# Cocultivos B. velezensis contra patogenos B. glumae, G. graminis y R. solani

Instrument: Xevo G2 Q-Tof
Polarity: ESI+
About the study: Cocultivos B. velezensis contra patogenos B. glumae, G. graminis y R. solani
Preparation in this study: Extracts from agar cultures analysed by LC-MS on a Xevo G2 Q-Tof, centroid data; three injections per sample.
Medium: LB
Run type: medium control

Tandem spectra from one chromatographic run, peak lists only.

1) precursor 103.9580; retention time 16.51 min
65.0434:56 66.0494:18 67.0480:12 67.0570:27 68.0503:9 77.0406:28 78.0519:10 79.0601:10 80.0509:17 91.0465:17 92.0529:100 93.0632:81

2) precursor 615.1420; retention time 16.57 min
615.1434:100

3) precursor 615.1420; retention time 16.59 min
615.1433:100

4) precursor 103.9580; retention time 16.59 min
65.0393:14 66.0380:9 67.0564:10 77.0350:21 89.0428:7 91.0570:8 92.0530:100 93.0600:46

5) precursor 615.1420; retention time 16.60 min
615.1441:100 615.4225:1

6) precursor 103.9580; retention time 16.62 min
65.0413:98 66.0452:8 67.0489:7 67.0527:7 67.0582:6 74.0196:9 77.0446:27 78.0400:8 79.0604:16 80.0543:9 91.0457:6 92.0524:100 93.0596:36

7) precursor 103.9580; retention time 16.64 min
65.0406:45 66.0482:18 67.0555:9 67.0614:9 77.0419:50 78.0360:17 80.0529:7 82.0690:10 91.0562:8 92.0516:100 93.0618:27

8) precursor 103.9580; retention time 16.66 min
65.0406:59 66.0488:28 67.0529:6 77.0418:7 77.0495:6 78.0382:5 79.0596:5 80.0523:14 80.0650:6 92.0521:100 93.0609:53

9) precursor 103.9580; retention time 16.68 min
65.0398:70 66.0470:29 67.0433:16 67.0533:26 77.0401:7 77.0475:25 78.0373:22 79.0566:19 80.0501:14 89.0430:8 92.0466:45 92.0578:9 93.0576:100 93.0934:6

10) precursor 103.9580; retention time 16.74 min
53.0411:19 65.0405:52 66.0472:14 77.0445:38 78.0374:15 79.0583:29 80.0565:14 92.0514:100 93.0612:87

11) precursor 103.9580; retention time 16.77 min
65.0384:28 66.0528:18 67.0449:11 67.0539:16 78.0379:23 81.0590:8 92.0516:100 93.0596:83

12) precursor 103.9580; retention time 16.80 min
62.9938:5 65.0411:48 67.0573:10 77.0394:6 78.0387:5 79.0563:11 81.0751:9 91.0454:9 92.0515:100 93.0585:33

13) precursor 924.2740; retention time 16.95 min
73.0493:8 147.0679:16 149.0477:5 207.0353:16 221.0888:6 223.0672:14 267.0028:70 268.0025:12 268.9873:14 281.0547:67 282.0546:12 324.9896:5 341.0215:87 342.0224:21 343.0192:7 355.0735:100 356.0742:28 357.0720:9 371.1045:4 429.0934:11
